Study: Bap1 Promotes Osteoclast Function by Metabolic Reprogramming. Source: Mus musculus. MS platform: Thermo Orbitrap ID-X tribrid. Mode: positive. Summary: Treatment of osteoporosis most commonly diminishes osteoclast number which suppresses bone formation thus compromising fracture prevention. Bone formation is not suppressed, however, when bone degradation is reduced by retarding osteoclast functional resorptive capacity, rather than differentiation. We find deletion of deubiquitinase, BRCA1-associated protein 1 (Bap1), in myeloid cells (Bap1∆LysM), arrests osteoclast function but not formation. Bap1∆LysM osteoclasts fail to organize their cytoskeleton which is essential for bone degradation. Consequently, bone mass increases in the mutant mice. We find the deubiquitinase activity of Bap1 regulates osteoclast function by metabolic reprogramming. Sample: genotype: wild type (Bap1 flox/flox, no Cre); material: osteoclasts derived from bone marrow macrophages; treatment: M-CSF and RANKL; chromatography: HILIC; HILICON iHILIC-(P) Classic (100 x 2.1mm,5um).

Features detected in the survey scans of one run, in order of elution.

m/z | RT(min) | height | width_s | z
514.287 | 1.41 | 1.3e5 | 17 | -
570.325 | 1.41 | 1.2e5 | 13 | -
451.219 | 1.41 | 8.2e4 | 10 | -
536.272 | 1.41 | 8.1e4 | 15 | -
143.118 | 1.41 | 7.6e4 | 20 | -
811.467 | 1.44 | 2.5e5 | 8 | -
369.213 | 1.44 | 2.3e5 | 10 | -
256.263 | 1.44 | 2.3e5 | 8 | -
79.574 | 1.44 | 2.2e5 | 7 | -
503.282 | 1.44 | 2.1e5 | 13 | -
506.261 | 1.44 | 1.9e5 | 12 | -
288.290 | 1.44 | 1.8e5 | 7 | -
494.227 | 1.44 | 1.6e5 | 7 | -
574.319 | 1.44 | 1.6e5 | 10 | -
395.192 | 1.44 | 1.4e5 | 13 | -
492.246 | 1.44 | 1.3e5 | 17 | -
439.219 | 1.44 | 1.2e5 | 13 | -
604.330 | 1.44 | 1.2e5 | 13 | -
588.335 | 1.44 | 1.2e5 | 15 | -
470.261 | 1.44 | 1.2e5 | 22 | -
374.182 | 1.44 | 1.1e5 | 8 | -
437.251 | 1.44 | 8.7e4 | 10 | -
68.569 | 1.47 | 2.5e5 | 7 | -
326.182 | 1.47 | 2.4e5 | 5 | -
68.568 | 1.47 | 2.4e5 | 7 | -
551.319 | 1.47 | 2.1e5 | 12 | -
408.213 | 1.47 | 2.0e5 | 10 | -
359.193 | 1.47 | 1.8e5 | 20 | -
308.128 | 1.47 | 1.7e5 | 5 | -
370.208 | 1.47 | 1.7e5 | 8 | -
473.272 | 1.47 | 1.7e5 | 8 | -
462.256 | 1.47 | 1.5e5 | 12 | -
511.288 | 1.47 | 1.5e5 | 15 | -
394.197 | 1.47 | 1.4e5 | 12 | -
541.298 | 1.47 | 1.4e5 | 10 | -
545.293 | 1.47 | 1.3e5 | 15 | -
422.204 | 1.47 | 1.2e5 | 12 | -
134.081 | 1.47 | 1.2e5 | 12 | -
227.175 | 1.47 | 1.2e5 | 7 | -
116.071 | 1.47 | 1.2e5 | 27 | -
351.166 | 1.47 | 1.2e5 | 13 | -
598.319 | 1.47 | 1.1e5 | 8 | -
306.112 | 1.47 | 1.1e5 | 8 | -
388.227 | 1.47 | 1.0e5 | 18 | -
219.097 | 1.47 | 1.0e5 | 8 | -
368.182 | 1.47 | 9.2e4 | 15 | -
830.405 | 1.49 | 1.6e5 | 12 | -
206.139 | 1.49 | 1.5e5 | 7 | -
527.282 | 1.49 | 1.4e5 | 10 | -
662.315 | 1.49 | 1.4e5 | 8 | -
360.213 | 1.49 | 1.3e5 | 8 | -
90.055 | 1.52 | 1.9e5 | 15 | -
174.113 | 1.52 | 9.7e4 | 5 | -
192.123 | 1.52 | 9.5e4 | 5 | -
215.139 | 1.55 | 1.5e5 | 24 | -
88.022 | 1.55 | 6.1e4 | 5 | -
701.559 | 1.55 | 4.9e4 | 14 | -
95.060 | 1.55 | 3.9e4 | 60 | -
460.269 | 1.58 | 4.0e4 | 9 | -
124.076 | 1.58 | 3.7e4 | 10 | -
792.590 | 1.61 | 5.5e4 | 7 | -
332.331 | 1.61 | 5.0e4 | 17 | -
102.055 | 1.61 | 4.3e4 | 17 | -
136.062 | 1.63 | 1.6e5 | 22 | -
262.238 | 1.63 | 7.0e4 | 9 | -
94.065 | 1.63 | 4.6e4 | 15 | -
525.303 | 1.63 | 3.8e4 | 22 | -
214.091 | 1.63 | 3.7e4 | 77 | -
583.308 | 1.63 | 3.5e4 | 10 | -
368.139 | 1.63 | 3.2e4 | 12 | -
751.547 | 1.63 | 3.1e4 | 10 | -
144.066 | 1.66 | 1.4e5 | 15 | -
122.060 | 1.66 | 9.5e4 | 12 | -
177.087 | 1.66 | 4.8e4 | 9 | -
106.052 | 1.66 | 3.9e4 | 29 | -
535.260 | 1.66 | 3.8e4 | 9 | -
411.235 | 1.66 | 3.6e4 | 17 | -
226.180 | 1.66 | 3.3e4 | 34 | -
345.145 | 1.66 | 3.1e4 | 14 | -
272.124 | 1.69 | 4.0e4 | 27 | -
221.059 | 1.69 | 3.6e4 | 14 | -
562.308 | 1.69 | 3.5e4 | 19 | -
586.320 | 1.69 | 3.2e4 | 19 | -
147.076 | 1.72 | 1.8e5 | 15 | -
148.097 | 1.72 | 9.9e4 | 12 | -
511.259 | 1.72 | 7.9e4 | 14 | -
477.807 | 1.72 | 3.1e4 | 17 | -
114.055 | 1.72 | 2.4e4 | 9 | -
302.171 | 1.75 | 8.5e4 | 15 | -
81.045 | 1.75 | 6.0e4 | 65 | -
273.164 | 1.75 | 4.7e4 | 19 | -
84.044 | 1.75 | 4.4e4 | 44 | -
411.188 | 1.75 | 2.8e4 | 37 | -
361.154 | 1.78 | 2.1e5 | 17 | -
218.211 | 1.78 | 1.6e5 | 12 | -
237.090 | 1.78 | 1.5e5 | 19 | -
235.119 | 1.78 | 1.1e5 | 14 | -
171.076 | 1.78 | 7.3e4 | 17 | -
167.093 | 1.78 | 6.9e4 | 8 | -
697.322 | 1.78 | 5.6e4 | 15 | -
86.060 | 1.78 | 5.1e4 | 22 | -
180.033 | 1.78 | 4.0e4 | 14 | -
131.118 | 1.78 | 3.7e4 | 19 | -
759.367 | 1.78 | 3.6e4 | 13 | -
167.081 | 1.78 | 3.2e4 | 51 | -
360.196 | 1.78 | 3.0e4 | 34 | -
170.092 | 1.80 | 2.0e5 | 12 | -
356.193 | 1.80 | 1.8e5 | 24 | -
286.310 | 1.80 | 1.7e5 | 12 | -
110.071 | 1.80 | 9.9e4 | 20 | -
556.309 | 1.80 | 6.0e4 | 24 | -
341.201 | 1.80 | 5.6e4 | 17 | -
477.305 | 1.80 | 4.8e4 | 17 | -
478.251 | 1.80 | 4.6e4 | 24 | -
338.171 | 1.80 | 4.6e4 | 12 | -
608.304 | 1.80 | 3.7e4 | 19 | -
429.174 | 1.80 | 3.6e4 | 10 | -
416.206 | 1.80 | 3.1e4 | 8 | -
557.293 | 1.80 | 3.0e4 | 15 | -
431.233 | 1.80 | 2.9e4 | 29 | -
278.117 | 1.83 | 2.4e5 | 20 | 1
198.087 | 1.83 | 2.3e5 | 20 | -
497.272 | 1.83 | 7.9e4 | 20 | -
287.117 | 1.83 | 7.8e4 | 15 | -
305.124 | 1.83 | 6.3e4 | 19 | -
392.185 | 1.83 | 5.2e4 | 34 | -
652.367 | 1.83 | 2.4e4 | 10 | -
616.330 | 1.83 | 2.2e4 | 17 | -
539.282 | 1.83 | 2.0e4 | 25 | -
440.250 | 1.86 | 2.1e5 | 20 | 1
162.076 | 1.86 | 1.6e5 | 13 | -
173.092 | 1.86 | 1.4e5 | 17 | -
337.159 | 1.86 | 7.9e4 | 17 | -
309.127 | 1.86 | 7.1e4 | 30 | -
537.303 | 1.86 | 4.1e4 | 15 | -
93.045 | 1.86 | 3.8e4 | 19 | -
490.251 | 1.86 | 3.7e4 | 32 | -
560.304 | 1.86 | 3.7e4 | 34 | -
390.177 | 1.86 | 3.0e4 | 29 | -
421.175 | 1.86 | 2.9e4 | 15 | -
446.207 | 1.86 | 2.4e4 | 20 | -
553.261 | 1.86 | 2.3e4 | 25 | -
361.172 | 1.86 | 2.2e4 | 12 | -
288.155 | 1.89 | 1.3e5 | 20 | -
74.096 | 1.89 | 1.2e5 | 34 | -
262.086 | 1.89 | 1.1e5 | 19 | -
83.060 | 1.89 | 8.9e4 | 15 | -
830.404 | 1.89 | 8.6e4 | 20 | 1
271.086 | 1.89 | 8.4e4 | 20 | -
389.203 | 1.89 | 7.0e4 | 25 | -
379.165 | 1.89 | 6.3e4 | 30 | -
279.134 | 1.89 | 5.0e4 | 19 | -
200.103 | 1.89 | 4.7e4 | 10 | -
277.159 | 1.89 | 4.3e4 | 30 | -
630.853 | 1.89 | 4.2e4 | 13 | -
186.087 | 1.89 | 3.7e4 | 19 | -
133.063 | 1.89 | 3.6e4 | 19 | -
485.235 | 1.89 | 3.6e4 | 20 | -
367.172 | 1.89 | 3.5e4 | 15 | -
159.113 | 1.89 | 3.5e4 | 44 | -
642.345 | 1.89 | 3.3e4 | 7 | -
449.206 | 1.89 | 3.3e4 | 27 | -
154.017 | 1.89 | 2.7e4 | 10 | -
608.340 | 1.89 | 2.6e4 | 19 | -
447.245 | 1.89 | 1.7e4 | 39 | -
501.267 | 1.92 | 1.8e5 | 27 | 1
187.108 | 1.92 | 1.7e5 | 25 | -
404.214 | 1.92 | 1.5e5 | 43 | -
437.203 | 1.92 | 1.3e5 | 13 | 1
427.230 | 1.92 | 1.1e5 | 29 | -
700.460 | 1.92 | 1.0e5 | 12 | 1
401.185 | 1.92 | 8.1e4 | 17 | -
288.290 | 1.92 | 7.5e4 | 12 | -
432.188 | 1.92 | 6.5e4 | 20 | -
631.354 | 1.92 | 6.2e4 | 13 | -
519.256 | 1.92 | 6.0e4 | 19 | -
218.113 | 1.92 | 5.5e4 | 13 | -
443.225 | 1.92 | 4.9e4 | 15 | -
461.260 | 1.92 | 4.6e4 | 12 | -
743.351 | 1.92 | 4.2e4 | 17 | -
519.277 | 1.92 | 4.1e4 | 34 | -
219.098 | 1.92 | 3.5e4 | 22 | -
357.196 | 1.92 | 3.4e4 | 13 | -
245.113 | 1.92 | 2.4e4 | 10 | -
381.188 | 1.92 | 2.0e4 | 13 | -
409.175 | 1.92 | 2.0e4 | 8 | -
391.182 | 1.92 | 1.8e4 | 10 | -
662.315 | 1.94 | 1.7e5 | 15 | 1
681.335 | 1.94 | 1.4e5 | 15 | 1
448.240 | 1.94 | 1.1e5 | 32 | -
360.213 | 1.94 | 1.1e5 | 49 | -
459.256 | 1.94 | 8.8e4 | 41 | -
331.161 | 1.94 | 8.3e4 | 20 | -
460.240 | 1.94 | 7.7e4 | 22 | -
298.347 | 1.94 | 7.3e4 | 14 | -
260.186 | 1.94 | 7.2e4 | 17 | -
318.185 | 1.94 | 6.7e4 | 32 | -
434.225 | 1.94 | 6.6e4 | 38 | -
201.087 | 1.94 | 5.9e4 | 15 | -
290.135 | 1.94 | 5.3e4 | 22 | -
542.293 | 1.94 | 5.2e4 | 27 | -
115.087 | 1.94 | 4.4e4 | 43 | -
461.214 | 1.94 | 4.4e4 | 19 | -
472.240 | 1.94 | 4.4e4 | 15 | -
303.071 | 1.94 | 4.3e4 | 20 | -
195.088 | 1.94 | 4.2e4 | 17 | -
171.043 | 1.94 | 4.1e4 | 13 | -
471.235 | 1.94 | 3.6e4 | 17 | -
335.138 | 1.94 | 3.5e4 | 32 | -
554.293 | 1.94 | 3.4e4 | 30 | -
523.251 | 1.94 | 3.1e4 | 27 | -
372.179 | 1.94 | 3.0e4 | 13 | -
502.286 | 1.94 | 2.6e4 | 24 | -
160.097 | 1.94 | 2.4e4 | 19 | -
262.140 | 1.97 | 1.4e5 | 24 | -
442.230 | 1.97 | 1.2e5 | 36 | 1
445.241 | 1.97 | 1.1e5 | 17 | -
580.273 | 1.97 | 9.2e4 | 19 | 1
363.187 | 1.97 | 8.7e4 | 32 | -
141.066 | 1.97 | 8.6e4 | 19 | -
602.314 | 1.97 | 6.9e4 | 27 | -
487.251 | 1.97 | 6.1e4 | 34 | -
350.734 | 1.97 | 5.1e4 | 12 | -
517.262 | 1.97 | 4.1e4 | 25 | -
354.166 | 1.97 | 4.0e4 | 22 | -
322.151 | 1.97 | 3.8e4 | 12 | -
508.240 | 1.97 | 3.5e4 | 39 | -
427.165 | 1.97 | 3.0e4 | 15 | -
614.314 | 1.97 | 2.4e4 | 50 | -
172.116 | 1.97 | 2.4e4 | 60 | -
925.509 | 1.97 | 2.4e4 | 8 | -
530.293 | 1.97 | 2.4e4 | 20 | -
337.151 | 2.00 | 1.3e5 | 17 | -
269.124 | 2.00 | 1.1e5 | 17 | -
123.080 | 2.00 | 1.0e5 | 129 | -
383.204 | 2.00 | 1.0e5 | 32 | 1
264.101 | 2.00 | 9.6e4 | 19 | -
341.171 | 2.00 | 9.6e4 | 17 | 2
315.166 | 2.00 | 8.9e4 | 58 | -
581.353 | 2.00 | 7.9e4 | 20 | 2
543.277 | 2.00 | 5.9e4 | 25 | -
312.167 | 2.00 | 5.4e4 | 24 | -
229.118 | 2.00 | 5.1e4 | 32 | -
594.325 | 2.00 | 4.1e4 | 20 | -
516.277 | 2.00 | 3.9e4 | 22 | -
528.277 | 2.00 | 3.1e4 | 10 | -
438.198 | 2.00 | 3.1e4 | 32 | -
247.142 | 2.00 | 2.8e4 | 14 | -
292.129 | 2.00 | 2.7e4 | 33 | -
464.235 | 2.00 | 2.7e4 | 34 | -
415.219 | 2.00 | 2.6e4 | 24 | -
366.166 | 2.00 | 2.2e4 | 20 | -
457.241 | 2.03 | 9.9e4 | 27 | -
561.267 | 2.03 | 9.2e4 | 24 | 1
408.188 | 2.03 | 5.9e4 | 19 | -
260.124 | 2.03 | 5.7e4 | 26 | -
93.040 | 2.03 | 3.9e4 | 60 | -
400.244 | 2.03 | 3.3e4 | 57 | -
312.362 | 2.03 | 3.1e4 | 15 | -
214.144 | 2.03 | 2.9e4 | 124 | -
159.076 | 2.03 | 2.2e4 | 8 | -
193.064 | 2.03 | 2.0e4 | 10 | -
303.166 | 2.06 | 1.7e5 | 43 | -
427.238 | 2.06 | 8.6e4 | 26 | -
475.251 | 2.06 | 7.6e4 | 44 | -
349.154 | 2.06 | 6.6e4 | 37 | -
514.371 | 2.06 | 5.0e4 | 15 | -
549.303 | 2.06 | 4.6e4 | 33 | -
452.250 | 2.06 | 4.6e4 | 36 | -
190.107 | 2.06 | 3.7e4 | 48 | -
405.217 | 2.06 | 3.6e4 | 34 | -
505.262 | 2.06 | 3.5e4 | 27 | -
483.256 | 2.06 | 3.3e4 | 34 | -
401.312 | 2.06 | 3.2e4 | 17 | -
414.218 | 2.06 | 3.0e4 | 24 | -
750.543 | 2.06 | 2.9e4 | 24 | -
484.251 | 2.06 | 2.6e4 | 44 | -
436.186 | 2.06 | 2.1e4 | 17 | -
252.109 | 2.08 | 2.2e5 | 14 | 1
173.479 | 2.08 | 7.9e4 | 19 | -
375.207 | 2.08 | 4.8e4 | 29 | -
318.166 | 2.08 | 3.9e4 | 39 | -
527.292 | 2.08 | 3.5e4 | 29 | -
454.241 | 2.08 | 2.5e4 | 34 | -
179.107 | 2.08 | 1.7e4 | 90 | -
334.180 | 2.11 | 4.6e4 | 36 | -
148.060 | 2.11 | 4.0e4 | 20 | -
113.071 | 2.11 | 2.6e4 | 46 | -
418.176 | 2.11 | 2.5e4 | 32 | -
102.055 | 2.11 | 2.1e4 | 9 | -
202.180 | 2.14 | 1.7e5 | 21 | 1
326.182 | 2.14 | 1.7e5 | 39 | -
270.315 | 2.14 | 1.6e5 | 14 | 1
540.278 | 2.14 | 3.2e4 | 27 | -
401.203 | 2.14 | 2.6e4 | 45 | -
370.217 | 2.14 | 2.3e4 | 15 | -
611.315 | 2.14 | 2.2e4 | 24 | -
215.103 | 2.14 | 1.7e4 | 22 | -
364.191 | 2.14 | 1.2e4 | 9 | -
74.096 | 2.17 | 1.3e5 | 55 | -
284.331 | 2.17 | 6.9e4 | 12 | -
272.186 | 2.17 | 5.3e4 | 14 | -
504.245 | 2.17 | 4.1e4 | 39 | -
230.140 | 2.17 | 4.1e4 | 22 | -
129.102 | 2.17 | 3.9e4 | 58 | -
546.288 | 2.17 | 3.4e4 | 29 | -
365.149 | 2.17 | 3.4e4 | 41 | -
423.188 | 2.17 | 3.2e4 | 19 | -
213.087 | 2.17 | 3.1e4 | 24 | -
378.169 | 2.17 | 2.9e4 | 16 | -
461.235 | 2.17 | 2.8e4 | 59 | -
393.198 | 2.17 | 2.5e4 | 43 | -
416.193 | 2.17 | 2.3e4 | 29 | -
447.228 | 2.17 | 2.2e4 | 55 | -
98.071 | 2.20 | 2.4e5 | 57 | -
124.087 | 2.20 | 2.4e5 | 73 | -
413.214 | 2.20 | 1.6e5 | 38 | -
244.263 | 2.20 | 1.5e5 | 12 | 1
125.071 | 2.20 | 8.6e4 | 126 | -
86.096 | 2.20 | 7.8e4 | 14 | -
371.192 | 2.20 | 7.2e4 | 34 | 1
284.160 | 2.20 | 5.5e4 | 31 | -
217.118 | 2.20 | 4.6e4 | 41 | -
584.304 | 2.20 | 3.8e4 | 26 | -
513.267 | 2.20 | 3.6e4 | 36 | -
390.198 | 2.20 | 3.5e4 | 33 | -
100.112 | 2.20 | 3.0e4 | 9 | -
248.124 | 2.20 | 2.4e4 | 24 | -
187.144 | 2.20 | 2.3e4 | 16 | -
115.075 | 2.20 | 2.3e4 | 31 | -
249.108 | 2.20 | 2.2e4 | 17 | -
248.070 | 2.20 | 2.0e4 | 21 | -
317.146 | 2.20 | 2.0e4 | 9 | -
525.278 | 2.20 | 1.9e4 | 17 | -
414.253 | 2.20 | 1.7e4 | 16 | -
558.313 | 2.20 | 1.7e4 | 16 | -
355.159 | 2.20 | 1.4e4 | 14 | -
253.118 | 2.23 | 1.6e5 | 29 | -
227.114 | 2.23 | 5.5e4 | 60 | -
465.217 | 2.23 | 3.2e4 | 26 | -
240.106 | 2.23 | 2.8e4 | 24 | -
327.186 | 2.23 | 2.6e4 | 45 | -
152.082 | 2.23 | 2.3e4 | 78 | -
324.167 | 2.23 | 2.2e4 | 41 | -
128.071 | 2.23 | 1.9e4 | 17 | -
390.177 | 2.23 | 1.8e4 | 19 | -
439.230 | 2.23 | 1.7e4 | 14 | -
139.087 | 2.23 | 1.7e4 | 12 | -
244.191 | 2.23 | 1.4e4 | 88 | -
141.113 | 2.26 | 5.6e4 | 22 | -
342.177 | 2.26 | 4.1e4 | 33 | -
336.202 | 2.26 | 2.8e4 | 36 | -
234.077 | 2.26 | 2.0e4 | 21 | -
304.150 | 2.26 | 1.7e4 | 16 | -
429.282 | 2.26 | 1.6e4 | 16 | -
476.235 | 2.26 | 1.2e4 | 14 | -
446.224 | 2.29 | 1.3e5 | 28 | -
146.980 | 2.29 | 9.3e4 | 75 | -
269.113 | 2.29 | 8.0e4 | 16 | -
292.150 | 2.29 | 6.8e4 | 29 | -
194.085 | 2.29 | 6.1e4 | 79 | -
289.151 | 2.29 | 3.8e4 | 45 | -
521.260 | 2.29 | 3.8e4 | 19 | -
360.188 | 2.29 | 3.7e4 | 38 | -
332.331 | 2.29 | 2.6e4 | 10 | -
319.161 | 2.29 | 2.3e4 | 40 | -
320.128 | 2.29 | 2.2e4 | 16 | -
840.518 | 2.29 | 2.1e4 | 19 | -
182.081 | 2.29 | 2.0e4 | 38 | -
213.123 | 2.29 | 1.9e4 | 19 | -
127.087 | 2.29 | 1.8e4 | 19 | -
155.107 | 2.29 | 1.7e4 | 12 | -
324.155 | 2.29 | 1.6e4 | 16 | -
324.202 | 2.29 | 1.3e4 | 12 | -
232.129 | 2.31 | 2.4e5 | 50 | 1
500.355 | 2.31 | 2.1e5 | 17 | 1
144.982 | 2.31 | 2.1e5 | 75 | -
464.214 | 2.31 | 1.4e5 | 28 | -
274.140 | 2.31 | 1.2e5 | 33 | 1
469.241 | 2.31 | 1.1e5 | 21 | 1
385.208 | 2.31 | 1.0e5 | 36 | 1
393.177 | 2.31 | 8.3e4 | 48 | -
386.203 | 2.31 | 5.6e4 | 33 | -
412.219 | 2.31 | 4.6e4 | 34 | -
572.304 | 2.31 | 3.9e4 | 41 | -
536.279 | 2.31 | 3.3e4 | 17 | 2
319.140 | 2.31 | 3.0e4 | 87 | -
643.414 | 2.31 | 2.8e4 | 31 | -
254.122 | 2.31 | 2.7e4 | 19 | -
454.229 | 2.31 | 2.3e4 | 29 | -
544.309 | 2.31 | 2.1e4 | 22 | -
164.092 | 2.31 | 2.0e4 | 9 | -
101.060 | 2.31 | 2.0e4 | 38 | -
463.303 | 2.31 | 1.9e4 | 16 | -
120.056 | 2.31 | 1.8e4 | 28 | -
151.061 | 2.31 | 1.7e4 | 17 | -
534.340 | 2.31 | 1.5e4 | 14 | -
456.245 | 2.34 | 1.7e5 | 57 | 1
136.076 | 2.34 | 7.5e4 | 28 | -
256.300 | 2.34 | 5.0e4 | 10 | -
